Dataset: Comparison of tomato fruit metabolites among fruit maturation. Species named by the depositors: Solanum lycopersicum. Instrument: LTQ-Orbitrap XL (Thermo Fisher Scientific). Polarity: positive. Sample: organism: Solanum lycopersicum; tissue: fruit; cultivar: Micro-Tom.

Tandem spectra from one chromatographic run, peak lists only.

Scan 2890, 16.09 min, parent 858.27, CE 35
<pre>
516.71,0.06
517.68,0.03
678.66,0.39
679.53,1.00
837.55,0.03
839.42,0.07
840.36,0.11
841.13,0.53
</pre>

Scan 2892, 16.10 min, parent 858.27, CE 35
<pre>
516.44,0.03
677.92,0.13
678.54,1.00
838.20,0.03
839.16,0.07
840.21,0.48
</pre>

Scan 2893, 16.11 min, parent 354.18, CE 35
<pre>
230.72,0.06
300.92,0.04
317.96,0.09
318.64,1.00
</pre>

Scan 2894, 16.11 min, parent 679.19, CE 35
<pre>
324.61,0.08
354.70,0.05
485.89,0.05
486.62,0.25
498.81,0.03
516.23,0.05
516.90,0.05
642.95,0.02
660.76,1.00
</pre>

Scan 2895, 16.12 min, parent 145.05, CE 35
<pre>
144.59,1.00
</pre>

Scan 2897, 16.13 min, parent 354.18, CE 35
<pre>
230.72,0.05
248.71,0.04
300.77,0.07
318.60,1.00
</pre>

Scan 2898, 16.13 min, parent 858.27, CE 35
<pre>
516.37,0.03
677.97,0.25
678.64,1.00
837.62,0.03
838.52,0.03
839.47,0.12
840.30,0.53
</pre>

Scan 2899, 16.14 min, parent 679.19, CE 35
<pre>
324.57,0.07
354.69,0.06
485.88,0.05
486.58,0.30
498.56,0.03
516.60,0.09
660.74,1.00
679.16,0.05
</pre>

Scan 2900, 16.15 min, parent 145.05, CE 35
<pre>
133.97,0.01
135.83,0.01
144.67,1.00
</pre>

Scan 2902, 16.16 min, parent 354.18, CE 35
<pre>
230.71,0.05
248.58,0.04
300.70,0.05
318.61,1.00
335.81,0.02
</pre>

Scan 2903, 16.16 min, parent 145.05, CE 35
<pre>
144.71,1.00
</pre>

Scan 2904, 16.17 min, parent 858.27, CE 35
<pre>
515.81,0.03
516.58,0.03
660.36,0.02
677.93,0.17
678.60,1.00
822.50,0.03
838.19,0.05
839.27,0.18
840.24,0.82
858.34,0.04
</pre>

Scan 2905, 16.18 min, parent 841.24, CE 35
<pre>
486.49,0.11
648.66,0.12
660.67,0.08
677.71,0.17
678.52,1.00
760.04,0.11
809.96,0.08
817.04,0.35
818.05,0.14
822.86,0.27
831.27,0.16
832.49,0.33
833.55,0.22
840.91,0.97
</pre>

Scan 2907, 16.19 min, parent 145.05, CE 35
<pre>
144.57,1.00
</pre>

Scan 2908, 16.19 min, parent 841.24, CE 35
<pre>
486.66,0.10
516.46,0.09
678.49,1.00
752.33,0.08
797.33,0.08
804.87,0.09
805.80,0.07
811.52,0.13
817.42,0.09
818.29,0.09
822.78,0.33
831.93,0.11
832.77,0.13
833.70,0.16
</pre>

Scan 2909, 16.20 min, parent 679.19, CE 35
<pre>
324.54,0.09
354.70,0.07
486.40,0.43
498.75,0.04
516.66,0.11
642.78,0.05
660.73,1.00
679.03,0.07
</pre>

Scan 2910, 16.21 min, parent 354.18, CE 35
<pre>
230.60,0.06
248.73,0.04
300.71,0.06
318.01,0.17
318.66,1.00
335.92,0.06
336.75,0.04
</pre>

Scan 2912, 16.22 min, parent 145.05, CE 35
<pre>
98.87,1.00
</pre>

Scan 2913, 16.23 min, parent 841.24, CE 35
<pre>
660.77,0.11
678.54,1.00
695.62,0.11
751.89,0.11
777.12,0.13
787.74,0.13
808.46,0.15
817.16,0.28
822.55,0.43
823.47,0.09
826.43,0.13
832.58,0.25
833.90,0.31
841.31,0.49
</pre>

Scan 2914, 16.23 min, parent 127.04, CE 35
<pre>
126.60,1.00
</pre>

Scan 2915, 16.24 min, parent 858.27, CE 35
<pre>
516.51,0.03
677.19,0.03
678.47,1.00
822.95,0.03
836.99,0.02
838.15,0.04
840.02,0.51
840.64,0.28
842.09,0.02
847.77,0.02
848.86,0.04
</pre>

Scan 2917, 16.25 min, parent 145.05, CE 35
<pre>
144.67,1.00
</pre>

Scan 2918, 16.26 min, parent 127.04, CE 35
<pre>
108.92,0.01
126.72,1.00
</pre>

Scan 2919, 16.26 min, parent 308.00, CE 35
<pre>
152.84,0.01
230.86,0.01
234.27,0.01
248.77,0.01
254.81,0.01
262.93,0.01
266.72,0.01
267.81,0.01
287.34,0.01
288.33,0.01
289.79,0.01
290.83,0.01
298.71,0.01
307.64,1.00
</pre>

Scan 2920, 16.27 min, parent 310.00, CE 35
<pre>
249.26,0.01
249.89,0.01
250.79,0.01
263.75,0.01
264.84,0.01
274.99,0.01
282.92,0.01
283.79,0.01
291.00,0.01
291.79,0.01
292.92,0.01
294.87,0.01
301.04,0.01
309.64,1.00
</pre>

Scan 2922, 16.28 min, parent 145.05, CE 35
<pre>
85.89,0.01
132.93,0.01
144.80,1.00
</pre>

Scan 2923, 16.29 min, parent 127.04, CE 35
<pre>
58.96,0.01
115.89,0.01
126.74,1.00
</pre>

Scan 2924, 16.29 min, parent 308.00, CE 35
<pre>
163.07,0.01
224.81,0.01
244.72,0.01
248.83,0.01
254.77,0.01
261.79,0.01
271.80,0.01
275.86,0.01
277.70,0.01
279.89,0.01
286.79,0.01
289.08,0.01
289.69,0.01
307.63,1.00
</pre>

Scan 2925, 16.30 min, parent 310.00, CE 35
<pre>
137.94,0.01
154.00,0.01
221.84,0.01
247.97,0.01
250.83,0.01
251.88,0.01
252.85,0.01
263.71,0.01
265.02,0.01
275.77,0.01
291.77,0.01
292.84,0.01
301.31,0.01
309.64,1.00
</pre>

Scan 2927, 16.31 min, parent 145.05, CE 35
<pre>
144.65,1.00
</pre>

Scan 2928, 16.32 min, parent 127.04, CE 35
<pre>
126.57,1.00
</pre>

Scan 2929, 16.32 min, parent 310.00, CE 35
<pre>
207.95,0.01
235.23,0.01
241.74,0.01
250.92,0.01
264.72,0.01
271.81,0.01
291.22,0.01
291.86,0.01
292.71,0.01
300.80,0.01
309.66,1.00
</pre>

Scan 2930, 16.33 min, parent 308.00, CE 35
<pre>
154.93,0.01
163.81,0.01
200.82,0.01
218.18,0.01
219.80,0.01
248.74,0.01
261.72,0.01
266.77,0.01
272.26,0.01
272.92,0.01
277.23,0.01
279.86,0.01
290.74,0.01
307.63,1.00
</pre>

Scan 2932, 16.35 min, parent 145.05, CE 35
<pre>
144.71,1.00
</pre>

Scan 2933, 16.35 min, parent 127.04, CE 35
<pre>
126.76,1.00
</pre>

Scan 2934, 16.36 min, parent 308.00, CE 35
<pre>
184.97,0.01
202.13,0.01
233.80,0.01
235.12,0.01
254.74,0.01
262.86,0.01
271.70,0.01
279.70,0.01
280.74,0.01
287.71,0.01
289.75,0.01
290.71,0.01
297.96,0.01
307.66,1.00
</pre>

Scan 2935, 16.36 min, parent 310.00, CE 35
<pre>
291.69,0.01
309.68,1.00
</pre>

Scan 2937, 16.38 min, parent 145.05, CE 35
<pre>
144.77,1.00
</pre>

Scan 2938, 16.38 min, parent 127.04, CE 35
<pre>
108.97,0.01
117.10,0.01
124.85,0.01
126.70,1.00
</pre>

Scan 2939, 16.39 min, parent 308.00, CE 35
<pre>
230.91,0.01
245.72,0.01
246.74,0.01
249.23,0.01
260.25,0.01
262.77,0.01
266.81,0.01
271.71,0.01
272.78,0.01
279.85,0.01
289.77,0.01
290.77,0.01
298.73,0.01
307.62,1.00
</pre>

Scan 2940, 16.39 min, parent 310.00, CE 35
<pre>
152.85,0.01
197.07,0.01
251.94,0.01
263.79,0.01
268.73,0.01
273.88,0.01
274.75,0.01
280.89,0.01
282.02,0.01
291.20,0.01
291.85,0.01
292.85,0.01
307.91,0.01
309.62,1.00
</pre>

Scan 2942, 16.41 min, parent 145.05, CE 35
<pre>
144.63,1.00
</pre>

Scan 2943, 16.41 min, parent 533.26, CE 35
<pre>
190.79,0.02
208.79,0.17
370.58,1.00
532.90,0.02
</pre>

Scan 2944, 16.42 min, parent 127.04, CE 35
<pre>
68.89,1.00
</pre>

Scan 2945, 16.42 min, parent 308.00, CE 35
<pre>
122.86,0.01
124.84,0.01
168.89,0.01
191.01,0.01
248.77,0.01
262.87,0.01
271.81,0.01
277.80,0.01
280.87,0.01
287.11,0.01
289.82,0.01
290.75,0.01
305.92,0.01
307.66,1.00
</pre>

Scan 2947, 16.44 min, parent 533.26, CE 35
<pre>
208.78,0.19
370.63,1.00
</pre>

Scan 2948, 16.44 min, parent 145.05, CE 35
<pre>
131.85,1.00
</pre>

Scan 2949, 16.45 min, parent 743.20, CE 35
<pre>
278.60,0.02
302.75,1.00
434.85,0.05
448.71,0.05
464.15,0.03
464.76,0.10
580.69,0.03
596.17,0.02
596.84,0.08
610.04,0.06
610.68,0.54
</pre>

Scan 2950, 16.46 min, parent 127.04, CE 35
<pre>
126.71,1.00
</pre>

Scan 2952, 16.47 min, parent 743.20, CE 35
<pre>
302.75,1.00
434.78,0.05
448.68,0.06
464.69,0.13
580.64,0.03
596.78,0.09
610.10,0.13
610.71,0.51
</pre>

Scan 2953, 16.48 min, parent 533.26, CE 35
<pre>
190.73,0.03
208.84,0.24
370.05,0.15
370.66,1.00
</pre>

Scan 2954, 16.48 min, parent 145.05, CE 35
<pre>
144.77,1.00
</pre>

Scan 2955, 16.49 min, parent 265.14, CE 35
<pre>
246.75,1.00
</pre>

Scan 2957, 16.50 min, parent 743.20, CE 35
<pre>
278.73,0.02
302.72,1.00
434.76,0.04
448.80,0.05
464.74,0.15
580.66,0.03
596.18,0.02
596.78,0.09
610.52,0.61
</pre>

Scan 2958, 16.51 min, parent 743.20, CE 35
<pre>
302.69,1.00
303.75,0.84
434.83,0.05
435.88,0.08
448.67,0.04
449.71,0.08
464.67,0.09
465.67,0.16
581.17,0.04
581.92,0.04
596.64,0.04
597.70,0.18
610.73,0.23
611.72,0.83
</pre>

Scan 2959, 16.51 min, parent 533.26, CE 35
<pre>
190.76,0.02
208.81,0.22
370.53,1.00
514.74,0.03
</pre>

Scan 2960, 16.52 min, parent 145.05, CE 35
<pre>
144.57,1.00
</pre>

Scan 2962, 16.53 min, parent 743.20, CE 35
<pre>
302.75,1.00
434.80,0.04
448.70,0.05
464.62,0.14
580.79,0.03
596.71,0.09
610.58,0.57
</pre>

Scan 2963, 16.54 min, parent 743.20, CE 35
<pre>
302.86,1.00
303.73,0.62
434.99,0.06
435.78,0.06
448.57,0.05
449.68,0.10
464.71,0.10
465.78,0.17
580.93,0.03
581.77,0.04
596.69,0.05
597.74,0.14
610.62,0.20
611.62,0.72
</pre>

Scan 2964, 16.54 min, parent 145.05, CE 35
<pre>
144.66,1.00
</pre>
